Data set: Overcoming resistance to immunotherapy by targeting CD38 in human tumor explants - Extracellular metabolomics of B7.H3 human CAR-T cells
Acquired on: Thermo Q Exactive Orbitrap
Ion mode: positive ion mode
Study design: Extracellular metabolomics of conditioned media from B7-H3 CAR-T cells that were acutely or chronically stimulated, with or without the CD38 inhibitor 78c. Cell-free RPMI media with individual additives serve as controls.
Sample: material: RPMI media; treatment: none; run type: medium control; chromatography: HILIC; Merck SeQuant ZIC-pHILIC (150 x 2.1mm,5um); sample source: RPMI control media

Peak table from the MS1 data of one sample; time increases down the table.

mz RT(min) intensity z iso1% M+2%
212.103 5.47 5.1e5 - - -
270.145 5.47 4.2e5 - - -
304.083 5.47 3.8e5 - - -
144.102 5.49 2.4e6 - - -
245.150 5.49 1.6e6 1 18 -
217.097 5.49 1.6e6 - - -
102.066 5.49 8.7e5 - - -
86.118 5.49 8.3e5 - - -
255.130 5.49 3.8e5 - - -
138.116 5.51 1.6e6 - - -
87.094 5.51 1.0e6 - - -
269.125 5.51 7.4e5 - - -
416.261 5.51 5.3e5 - - -
420.150 5.53 9.9e5 - - -
132.062 5.55 2.7e6 - - -
132.110 5.55 2.1e6 - - -
291.170 5.57 1.2e6 - - -
86.076 5.59 6.8e5 - - -
132.087 5.61 1.2e6 - - -
230.114 5.62 3.5e6 1 11 -
73.076 5.62 2.8e6 - - -
112.087 5.62 2.4e6 - - -
221.092 5.62 2.2e6 - - -
98.071 5.62 1.7e6 - - -
137.082 5.62 1.5e6 - - -
140.082 5.62 1.2e6 - - -
170.093 5.62 8.4e5 - - -
110.071 5.62 7.5e5 - - -
128.082 5.62 6.6e5 - - -
187.144 5.62 6.2e5 - - -
281.134 5.62 6.1e5 - - -
125.082 5.62 5.2e5 - - -
147.077 5.62 5.2e5 - - -
208.119 5.62 3.6e5 - - -
153.066 5.64 1.0e6 - - -
132.084 5.64 9.6e5 - - -
466.201 5.64 8.6e5 - - -
175.119 5.64 8.5e5 - - -
220.118 5.64 7.5e5 - - -
212.103 5.64 5.3e5 - - -
214.119 5.64 4.6e5 - - -
437.149 5.64 4.2e5 - - -
207.124 5.66 5.4e5 - - -
184.108 5.68 1.1e6 - - -
142.050 5.68 6.2e5 - - -
236.124 5.68 5.8e5 - - -
227.086 5.68 5.3e5 - - -
320.134 5.70 8.8e5 - - -
151.144 5.70 5.8e5 - - -
163.072 5.72 1.2e6 - - -
164.092 5.72 6.5e5 - - -
259.093 5.72 3.8e5 - - -
370.234 5.74 1.4e6 1 33 -
158.081 5.74 1.1e6 - - -
215.067 5.74 7.6e5 - - -
264.108 5.74 7.4e5 - - -
296.124 5.74 6.1e5 - - -
174.113 5.74 5.4e5 - - -
128.107 5.74 5.3e5 - - -
162.076 5.74 4.9e5 - - -
142.087 5.74 3.9e5 - - -
160.061 5.74 3.8e5 - - -
168.138 5.74 3.6e5 - - -
176.092 5.76 5.1e5 - - -
172.116 5.76 4.7e5 - - -
200.103 5.76 4.5e5 - - -
323.183 5.76 4.2e5 - - -
85.028 5.76 3.8e5 - - -
158.093 5.76 3.5e5 - - -
98.071 5.78 9.7e5 - - -
137.082 5.78 7.3e5 - - -
275.124 5.78 7.2e5 - - -
527.226 5.78 6.2e5 - - -
220.082 5.78 5.8e5 - - -
286.140 5.78 5.4e5 - - -
257.077 5.78 4.7e5 - - -
358.197 5.78 4.1e5 - - -
314.107 5.78 3.6e5 - - -
194.085 5.80 1.1e6 1 21 -
202.119 5.80 4.7e5 - - -
392.288 5.80 3.9e5 - - -
112.051 5.82 1.7e6 - - -
160.097 5.82 1.1e6 - - -
217.119 5.82 1.0e6 - - -
123.041 5.82 7.9e5 - - -
142.123 5.82 5.7e5 - - -
291.640 5.82 4.7e5 - - -
139.087 5.82 4.5e5 - - -
203.055 5.82 4.4e5 - - -
178.123 5.82 4.4e5 - - -
202.180 5.82 4.3e5 - - -
126.055 5.82 4.1e5 - - -
145.061 5.82 3.9e5 - - -
170.118 5.82 3.8e5 - - -
152.047 5.82 3.8e5 - - -
526.223 5.83 2.1e6 - - -
237.196 5.83 4.6e5 - - -
182.093 5.83 3.7e5 - - -
350.182 5.85 1.8e6 1 18 -
245.113 5.85 1.5e6 - - -
